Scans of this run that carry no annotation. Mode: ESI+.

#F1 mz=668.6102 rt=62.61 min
266.2843 0.101
283.2622 0.349
284.2945 0.173
310.1702 0.106
311.2939 0.439
312.2974 0.156
313.2998 0.143
328.1817 0.083
632.6296 0.088
650.6440 1.000

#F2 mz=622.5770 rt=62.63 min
279.2205 0.132
299.3646 0.125
366.2642 0.118
455.1886 0.106
566.4626 0.140
574.6100 0.119
586.8152 0.134
592.4189 0.107
604.5325 1.000
605.5880 0.583

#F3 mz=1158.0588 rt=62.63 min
410.2761 0.599
810.5990 0.980
815.8665 0.623
972.6937 0.801
985.8081 0.640
996.9661 1.000
1024.0342 0.686
1103.0542 0.586
1139.9863 0.949
1141.1785 0.873

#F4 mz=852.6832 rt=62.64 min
184.0357 1.000
185.0801 0.083
481.4723 0.057
669.8228 0.108
690.7067 0.093
711.5497 0.073
792.8120 0.130
793.7778 0.278
794.6017 0.055
834.3801 0.079

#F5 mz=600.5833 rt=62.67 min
221.1169 0.044
243.1773 0.078
252.3042 1.000
254.1841 0.051
302.2639 0.075
395.2661 0.043
474.5218 0.090
582.3672 0.051
583.6589 0.303

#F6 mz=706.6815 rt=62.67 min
408.1660 0.100
437.9087 0.083
454.2157 0.046
539.5234 0.050
579.4599 0.139
580.4034 1.000
581.5146 0.279
634.1516 0.060
689.7057 0.122

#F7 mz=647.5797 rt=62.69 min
90.0272 0.604
95.0855 0.723
97.1015 0.663
109.1013 1.000
111.1176 0.653
137.1330 0.480
282.1915 0.463
349.1717 0.519
508.2268 0.587
594.4720 0.490

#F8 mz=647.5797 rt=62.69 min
151.1661 0.070
289.3330 0.074
349.1189 0.107
391.2505 0.169
590.5974 0.080
591.5488 0.806
612.5028 0.063
619.6080 0.064
629.5363 1.000
630.5920 0.837

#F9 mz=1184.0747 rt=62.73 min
475.4761 0.560
728.5994 0.711
798.0355 0.903
827.6378 0.647
828.6880 0.802
854.1616 0.792
980.2601 0.641
1080.1357 0.797
1166.2063 1.000
1167.1766 0.768

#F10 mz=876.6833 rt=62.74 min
183.9991 1.000
693.5924 0.081
735.7939 0.087
816.7863 0.057
817.6761 0.313

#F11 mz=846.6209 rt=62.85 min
183.8951 0.133
564.5523 0.063
643.5433 0.079
661.7012 0.301
705.5660 0.063
723.6028 0.341
787.6504 1.000
788.5569 0.067
790.5527 0.060
828.7849 0.079

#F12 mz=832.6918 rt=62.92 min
337.3936 0.104
520.4340 0.093
534.7185 0.092
652.7683 0.081
691.5493 0.125
709.6683 0.114
745.4742 0.096
773.3567 0.070
789.6812 1.000
790.7738 0.116

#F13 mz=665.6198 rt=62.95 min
188.2023 0.058
325.3389 0.075
368.0568 0.099
383.2937 0.101
505.4599 0.113
541.5323 0.071
559.9491 0.092
609.3904 1.000
647.6207 0.239
648.8125 0.091

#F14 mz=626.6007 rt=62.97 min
269.1448 0.208
283.3302 0.302
328.3244 0.272
441.1677 0.200
514.4947 0.283
566.4635 0.318
590.5908 0.293
591.4563 0.474
608.5342 0.998
609.5660 1.000

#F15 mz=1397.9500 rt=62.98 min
491.2301 0.419
493.3880 0.402
643.7522 0.418
796.3883 0.516
817.8689 0.415
1215.1600 0.453
1225.1414 0.403
1322.2274 0.500
1362.0319 0.502
1380.3597 1.000

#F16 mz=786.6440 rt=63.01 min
184.0118 1.000
393.3091 0.116
433.0694 0.056
462.6557 0.063
488.0840 0.053
522.3458 0.151
645.7559 0.155
690.6199 0.090
727.5299 0.473
768.7870 0.220

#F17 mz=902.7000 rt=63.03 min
184.0449 1.000
464.4954 0.059
492.4034 0.042
592.5198 0.084
719.7168 0.045
761.6992 0.341
842.8352 0.050
843.6893 0.130
884.2393 0.041
884.8892 0.081

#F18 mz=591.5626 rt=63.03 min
191.1984 0.350
265.1712 0.433
267.2757 0.250
281.1724 0.422
289.2313 0.502
307.3340 0.750
309.3611 1.000
341.3822 0.404
535.4272 0.335
573.4168 0.691

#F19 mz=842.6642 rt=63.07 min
184.0200 1.000
185.0638 0.135
784.6251 0.049
825.7010 0.054

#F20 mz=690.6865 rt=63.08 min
184.0997 0.343
265.2491 0.031
549.5111 0.041
565.4304 0.198
579.4915 0.095
632.7125 0.058
655.7051 0.053
672.8340 0.081
673.5756 0.079
690.6907 1.000

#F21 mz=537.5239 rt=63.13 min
141.1064 0.121
169.1926 0.215
257.1584 0.127
263.2650 0.248
281.2947 1.000
282.3539 0.261
446.4694 0.142
480.3356 0.206
514.5738 0.144
535.1006 0.251

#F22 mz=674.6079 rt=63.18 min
387.2410 0.063
389.2679 0.064
639.5143 0.223
656.6442 0.077
657.6226 1.000
674.6148 0.151

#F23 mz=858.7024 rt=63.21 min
183.9884 1.000
474.4276 0.163
631.6600 0.080
673.7283 0.205
717.5612 0.117
811.7566 0.069
815.7233 0.228
838.2854 0.105
840.5995 0.396
849.9752 0.133

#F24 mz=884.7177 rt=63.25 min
184.0259 0.412
479.3183 0.392
488.4232 1.000
489.2598 0.448
546.4680 0.331
661.8841 0.337
664.7717 0.397
680.6437 0.342
743.8940 0.480
865.9913 0.493

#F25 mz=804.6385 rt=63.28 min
184.0768 0.483
186.0199 0.104
534.5084 0.099
538.2697 0.087
621.8074 0.099
662.7274 0.087
663.7192 1.000
680.7452 0.692
681.7195 0.080
786.7258 0.086

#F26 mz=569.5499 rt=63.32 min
256.8079 0.115
304.0024 0.058
326.3488 0.086
413.2295 0.046
414.2297 0.040
429.2052 0.061
491.3766 0.037
513.4319 0.075
527.6983 0.033
569.5582 1.000

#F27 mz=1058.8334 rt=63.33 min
454.4823 0.341
707.4880 0.218
822.5852 0.228
872.8438 0.293
979.2051 0.288
998.9607 0.373
999.9128 0.288
1014.7159 0.231
1022.8016 1.000
1040.9247 0.863

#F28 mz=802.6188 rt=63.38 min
184.0000 1.000
185.0484 0.102
661.6331 0.920

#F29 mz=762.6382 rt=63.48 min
183.9901 1.000
574.7468 0.071
603.5275 0.051
638.7152 0.102
639.6096 0.211
670.4224 0.059
742.2159 0.076
744.2809 0.121
746.5201 0.045
751.1031 0.056

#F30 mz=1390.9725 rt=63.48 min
722.6998 0.483
800.4858 0.502
815.7568 0.967
830.0245 0.810
832.5729 0.512
1272.9116 0.481
1332.2687 0.575
1359.5043 0.790
1372.6753 1.000
1373.3933 0.632

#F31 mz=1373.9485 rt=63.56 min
655.3881 0.198
704.0857 0.180
824.6401 0.235
838.9784 0.329
905.5193 0.181
1315.2194 0.214
1328.2428 0.210
1343.2982 0.233
1346.4221 0.193
1356.0071 1.000

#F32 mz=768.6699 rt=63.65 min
485.2246 0.045
540.7189 0.058
591.3387 0.059
644.8923 0.063
670.5115 0.083
681.4481 0.070
708.9603 0.058
709.6555 1.000
750.7999 0.129

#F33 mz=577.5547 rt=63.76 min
198.2343 0.228
239.2122 0.239
247.2469 0.274
257.2500 0.422
263.2087 0.565
266.2679 0.458
275.2319 0.222
321.3810 1.000
395.1627 0.221
454.3150 0.249

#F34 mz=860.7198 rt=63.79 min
492.4328 0.447
675.6263 0.520
737.9236 0.713
780.7610 0.507
801.1542 1.000
801.7767 0.943
830.7468 0.678
842.4043 0.511
844.0258 0.564
851.1986 0.610

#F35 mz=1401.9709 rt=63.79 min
575.4704 0.253
640.6616 0.273
799.7595 0.261
815.6819 1.000
822.7294 0.321
841.8031 0.479
965.8770 0.315
1149.0049 0.287
1342.3961 0.353
1384.1248 0.386

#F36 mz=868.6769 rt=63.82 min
184.0520 1.000
503.2545 0.145
523.7708 0.078
630.6214 0.168
744.5079 0.086
770.7555 0.084
781.5352 0.143
809.7047 0.184
825.1779 0.089
854.8359 0.101

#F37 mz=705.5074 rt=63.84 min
184.0732 0.309
327.0779 0.231
453.2186 0.643
579.3591 1.000
705.5008 0.799

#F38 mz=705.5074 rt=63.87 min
453.3535 0.135
579.3945 1.000
580.5035 0.142
662.5166 0.042

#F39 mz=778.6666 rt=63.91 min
146.9817 0.052
184.0732 1.000
185.0768 0.243
186.0775 0.104
654.6152 0.223

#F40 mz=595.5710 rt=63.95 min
339.3234 0.278
569.4683 0.239
570.2257 0.710
579.0073 1.000
582.2127 0.753

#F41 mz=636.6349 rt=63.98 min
211.2597 0.129
239.2111 0.109
283.3513 0.107
309.2680 0.183
323.2479 0.109
426.5226 0.104
544.7565 0.253
578.5135 0.461
581.0894 0.334
618.6793 1.000

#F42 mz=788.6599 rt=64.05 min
184.0627 1.000
280.1751 0.053
504.5973 0.041
524.5469 0.093
531.6182 0.044
532.6577 0.133
647.5690 0.072
733.3718 0.077
770.9434 0.112

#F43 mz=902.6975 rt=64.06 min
184.0059 0.884
520.4100 0.114
592.3832 0.091
719.6677 0.104
841.9277 0.103
842.7543 0.456
843.6213 1.000
871.9139 0.075
883.9718 0.084
884.9667 0.094

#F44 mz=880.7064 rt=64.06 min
184.0236 1.000
185.0262 0.209
186.0492 0.161
262.1097 0.074
639.6215 0.052
697.6515 0.143
739.8638 0.175
821.5326 0.327
862.8442 0.148
871.6138 0.081

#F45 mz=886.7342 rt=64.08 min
184.0408 1.000
502.5100 0.394
546.3071 0.453
602.5516 0.511
630.4033 0.334
738.2056 0.604
796.7035 0.347
827.6910 0.861
828.6975 0.955
869.0271 0.725

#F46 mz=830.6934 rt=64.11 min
183.9977 1.000
185.0541 0.211
186.0408 0.072
689.7177 0.167

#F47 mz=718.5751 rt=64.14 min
265.2745 0.292
468.5346 0.129
593.3325 0.272
608.0927 0.244
620.6461 0.357
661.1365 0.195
697.3469 0.512
699.9158 1.000
700.5977 0.572
708.1348 0.550

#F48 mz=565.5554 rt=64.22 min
141.1349 0.142
155.1445 0.144
169.0965 0.194
183.1097 0.199
239.1497 0.142
253.2198 0.314
281.2449 0.130
291.2974 0.268
297.1968 0.344
309.2167 1.000

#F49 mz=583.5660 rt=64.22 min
272.1644 0.102
390.1799 0.044
523.3655 0.086
541.8636 0.078
555.5466 0.127
564.9243 0.075
565.6580 0.185
566.6109 0.046
567.6894 0.113
583.5707 1.000

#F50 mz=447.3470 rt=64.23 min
141.1324 0.538
149.0641 0.044
289.1086 1.000
307.1787 0.378
350.4331 0.043
429.2630 0.079
430.5033 0.040

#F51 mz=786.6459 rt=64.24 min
184.0346 1.000
211.1833 0.080
278.2663 0.088
292.2584 0.063
322.3289 0.082
503.3504 0.115
504.5081 0.153
512.5542 0.082
517.3672 0.096
768.6716 0.381

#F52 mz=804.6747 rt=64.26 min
184.0197 1.000
185.0274 0.334
186.0701 0.081

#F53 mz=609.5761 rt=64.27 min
239.1893 0.046
267.2257 0.136
268.2881 0.202
269.3112 0.055
313.2844 0.398
355.1584 0.049
367.2924 0.150
591.6426 1.000

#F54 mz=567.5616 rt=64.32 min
109.1120 0.432
127.0965 0.537
170.1748 0.619
185.0764 0.575
253.2105 0.587
264.2625 0.385
291.3294 1.000
467.8865 0.390
511.0935 0.389
551.1487 0.599

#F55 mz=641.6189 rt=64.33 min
295.2052 0.297
297.2991 0.450
352.9678 0.205
371.1624 0.137
623.6348 1.000
633.0682 0.468

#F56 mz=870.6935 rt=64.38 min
184.0644 1.000
574.6526 0.127
588.5619 0.301
615.2092 0.099
729.9205 0.124
789.2742 0.164
814.4136 0.122
815.1807 0.110
843.4185 0.207
852.8406 0.397

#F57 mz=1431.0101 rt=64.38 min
709.5526 0.328
711.5391 0.417
778.3057 0.551
782.7306 0.749
841.6980 0.409
843.5868 1.000
851.8815 0.321
944.8217 0.446
979.9076 0.465
1201.7606 0.630

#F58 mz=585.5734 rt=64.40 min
169.0018 0.214
291.2222 0.243
314.2765 0.177
374.3354 0.171
420.4010 0.200
531.5080 0.156
535.9273 0.203
566.4402 0.173
567.7586 1.000
568.6698 0.517

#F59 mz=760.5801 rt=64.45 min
184.0118 1.000

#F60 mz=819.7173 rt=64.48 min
184.0214 1.000
184.9949 0.335
185.9821 0.115
634.6312 0.114
678.6406 0.062
709.4191 0.165
721.5295 0.158
760.5432 0.109
801.7676 0.284
819.7185 0.446

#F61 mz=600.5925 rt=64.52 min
187.0539 0.413
203.1143 0.239
207.0763 0.232
245.2710 0.214
263.2197 0.401
264.2785 0.444
319.2719 1.000
320.3087 0.269
540.1806 0.241
574.2159 0.249

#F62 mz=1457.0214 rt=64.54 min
809.4469 0.552
810.4708 1.000
826.6920 0.261
843.5516 0.200
844.5374 0.200
849.4440 0.238
871.6840 0.207
894.5302 0.265
940.8597 0.208
1439.2166 0.242

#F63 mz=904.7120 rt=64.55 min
184.0793 1.000
308.3558 0.142
508.1566 0.122
520.6063 0.151
709.6576 0.222
710.5015 0.598
844.8995 0.204
859.0978 0.160
873.9891 0.212
874.8796 0.161

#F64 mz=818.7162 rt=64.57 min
184.0340 1.000
185.0725 0.158
593.5444 0.042
605.5322 0.068
633.8668 0.064
635.6646 0.069
759.4690 0.041
800.9790 0.081

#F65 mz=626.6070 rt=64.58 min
289.2355 0.096
345.2648 0.210
346.2451 0.237
449.2779 0.123
589.3627 0.108
591.6521 0.137
608.5789 0.398
609.6360 0.500
610.4308 0.181
626.6120 1.000

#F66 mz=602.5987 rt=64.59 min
177.1522 0.190
247.2514 0.129
252.2231 0.709
265.1776 1.000
266.1663 0.195
319.3344 0.426
320.3553 0.129
321.3961 0.187
528.5547 0.476
584.5048 0.169

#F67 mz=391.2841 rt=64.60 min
149.1416 0.130
279.3232 0.159
289.1733 0.070
294.3422 1.000
297.3632 0.075
311.2033 0.070
317.3393 0.119
331.3594 0.071
333.2855 0.068
374.2304 0.054

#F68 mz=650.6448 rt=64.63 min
335.1069 0.068
387.2408 0.106
442.4381 0.080
443.3320 0.173
444.4739 0.092
573.4388 0.075
594.5952 0.081
595.5172 0.073
633.0447 0.085
650.6544 1.000

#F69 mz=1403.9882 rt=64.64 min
757.4212 0.208
796.5435 0.202
798.2058 0.393
815.6558 1.000
843.5037 0.695
983.7415 0.198
1298.5492 0.387
1344.0435 0.204
1368.2030 0.238
1385.6642 0.264

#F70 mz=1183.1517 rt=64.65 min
912.9122 0.219
939.6847 0.270
940.7284 0.227
1120.9819 0.255
1139.2336 0.365
1147.1154 0.275
1147.9370 0.246
1165.1990 1.000
1166.0854 0.246
1174.3354 0.295

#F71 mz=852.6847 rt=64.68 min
184.0056 1.000
566.4922 0.044
711.6790 0.123
792.7172 0.149
793.6569 0.729

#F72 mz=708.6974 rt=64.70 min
409.3904 0.192
437.5217 0.182
439.4394 0.249
547.5619 0.179
565.6143 0.424
566.6024 0.383
567.7025 0.167
650.6895 0.225
691.2462 0.610
708.6882 1.000

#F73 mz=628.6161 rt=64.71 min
280.3067 0.134
302.2029 0.143
341.3591 0.123
342.3800 0.193
390.3020 0.139
411.4261 0.138
415.4348 0.294
593.6372 0.417
610.5633 0.588
611.5295 1.000

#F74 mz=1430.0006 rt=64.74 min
603.7009 0.531
767.5543 0.462
815.5745 0.822
879.5472 0.668
880.7053 0.414
1369.9594 0.674
1374.7321 1.000
1392.8954 0.631
1412.0146 0.812
1429.9880 0.517

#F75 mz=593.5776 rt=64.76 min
170.2162 0.762
265.3227 0.578
281.2905 0.755
282.2671 0.807
292.3100 0.839
309.2379 0.499
310.3398 0.692
335.3557 0.931
336.3404 0.910
337.3900 1.000

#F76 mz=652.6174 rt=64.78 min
145.0863 0.213
265.2607 0.210
297.3528 0.210
311.3190 0.268
396.3459 0.226
496.3958 0.327
594.4636 0.349
630.4528 0.299
634.6221 0.719
635.5986 1.000

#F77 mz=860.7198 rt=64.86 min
184.0622 0.218
474.4870 0.114
476.3966 0.219
675.9449 0.084
719.8116 0.271
737.8945 0.115
773.3405 0.132
817.1388 0.127
817.7520 1.000
842.5404 0.321

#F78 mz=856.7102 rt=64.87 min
184.0039 1.000
185.0163 0.118
518.5829 0.091
573.5535 0.082
574.5967 0.068
602.5548 0.139
662.6296 0.092
687.7761 0.089
715.8090 0.101
838.9475 0.127

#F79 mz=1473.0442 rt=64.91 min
853.5475 0.335
854.5903 0.289
871.5122 0.847
872.5773 0.487
879.5756 0.534
880.5955 0.445
897.4966 1.000
898.5984 0.579
900.6311 0.293
1455.1567 0.231

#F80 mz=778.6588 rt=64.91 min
184.0345 1.000
185.0193 0.310
186.0902 0.100
654.6472 0.235

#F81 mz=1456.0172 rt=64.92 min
602.6152 0.428
605.8038 0.399
851.3932 0.399
854.5043 0.317
880.7039 0.627
938.9049 0.297
1249.2830 0.350
1394.2705 0.298
1395.3362 0.571
1437.9020 1.000

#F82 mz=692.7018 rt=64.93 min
184.0292 1.000
185.0098 0.158
298.7843 0.059
347.1131 0.060
437.3483 0.094
461.3538 0.081
635.5350 0.064
650.5434 0.065
675.6188 0.438
676.5153 0.208

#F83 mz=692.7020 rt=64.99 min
183.9991 1.000
634.7782 0.049
674.6573 0.129
675.6538 0.116

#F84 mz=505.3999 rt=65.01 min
135.0924 0.033
249.0925 0.030
253.0844 0.145
280.9623 0.084
353.2871 0.040
406.1856 0.039
431.3089 0.078
487.4510 0.116
490.2047 0.084
505.3937 1.000

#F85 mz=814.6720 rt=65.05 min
184.0836 1.000
185.1310 0.117
516.3669 0.125
576.6805 0.140
609.3622 0.132
658.6295 0.126
690.5347 0.103
755.8124 0.156
778.8834 0.100
797.0059 0.325

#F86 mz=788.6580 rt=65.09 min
184.0452 0.949
321.2596 0.115
450.5512 0.106
524.5533 0.182
550.6755 0.231
604.6191 0.103
647.7623 0.250
690.6210 0.144
745.6233 0.346
770.7612 1.000

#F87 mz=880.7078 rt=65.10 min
183.9841 1.000
184.9989 0.177
593.6943 0.041
626.6168 0.041
739.8441 0.235
821.7272 0.104
822.7063 0.041
862.7380 0.063

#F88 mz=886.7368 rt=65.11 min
184.1067 0.524
283.0879 0.297
506.3388 0.283
563.6700 0.374
630.6086 0.579
798.8031 0.271
843.8335 0.292
844.4407 0.279
868.7792 0.780
869.6565 1.000

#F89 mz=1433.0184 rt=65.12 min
834.8048 0.486
843.6461 0.715
849.8601 0.395
928.4292 0.212
977.6771 0.266
1132.8795 1.000
1147.8215 0.760
1157.0184 0.200
1317.2782 0.201

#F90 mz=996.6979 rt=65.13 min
372.8646 0.528
744.3888 0.777
745.5292 0.706
787.7354 0.651
843.3608 0.550
909.6522 0.948
924.6511 0.580
954.4022 0.564
960.5157 0.765
979.7762 1.000

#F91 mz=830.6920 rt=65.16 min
184.0098 1.000
185.0135 0.263
186.0713 0.060
689.6520 0.433
812.7512 0.060

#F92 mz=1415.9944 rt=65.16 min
783.5052 0.622
808.6605 0.649
851.7413 0.525
894.5789 0.901
1152.7910 0.823
1210.7546 0.875
1349.3420 1.000
1358.8384 0.521
1359.8885 0.905
1397.9977 0.588

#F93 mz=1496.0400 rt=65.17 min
576.6637 0.343
603.5745 0.287
720.6743 0.397
865.8911 0.276
879.6256 1.000
894.6729 0.357
895.6134 0.519
897.8300 0.294
899.6976 0.298
1479.5562 0.421

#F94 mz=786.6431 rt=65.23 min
184.0419 1.000
301.0222 0.120
392.2446 0.171
448.3815 0.099
476.5544 0.127
503.3711 0.206
505.2726 0.102
668.5674 0.155
768.4462 0.205
781.1617 0.245

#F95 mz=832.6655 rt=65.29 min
124.9998 0.057
184.0730 1.000
185.0767 0.180
186.0774 0.161

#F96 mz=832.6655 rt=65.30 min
184.1508 0.199
549.5306 0.114
550.6673 0.266
575.4827 0.137
576.5489 0.410
578.6542 0.183
689.8214 0.096
690.7422 0.087
691.7484 1.000
814.9510 0.172

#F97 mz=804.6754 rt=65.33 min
184.0213 1.000
185.0965 0.333
186.0900 0.135

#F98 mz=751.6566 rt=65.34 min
184.0729 1.000
185.0764 0.300
186.0777 0.231
327.1751 0.094
653.4912 0.302

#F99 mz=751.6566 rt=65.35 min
184.0266 0.514
185.0230 0.180
364.3145 0.202
390.4064 0.140
391.3607 0.141
653.4716 1.000
654.5909 0.174
709.5902 0.138
733.6113 0.277
734.7714 0.135

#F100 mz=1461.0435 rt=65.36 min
842.4279 0.526
854.5167 0.621
860.6300 0.607
861.7716 0.465
868.4719 0.854
885.6193 0.463
887.5721 0.413
1252.7653 0.436
1442.1688 0.594
1443.2124 1.000

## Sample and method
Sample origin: Homo sapiens
Instrument: LTQ Orbitrap Velos
Preparation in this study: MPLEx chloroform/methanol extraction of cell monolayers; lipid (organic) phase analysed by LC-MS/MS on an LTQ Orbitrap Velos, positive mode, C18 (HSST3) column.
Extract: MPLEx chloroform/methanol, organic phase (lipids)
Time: 36 h
Strain: Calu-3
Material: cultured lung cells, lipid extract
Method: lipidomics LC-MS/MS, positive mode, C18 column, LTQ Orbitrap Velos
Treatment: mock infection
Dataset: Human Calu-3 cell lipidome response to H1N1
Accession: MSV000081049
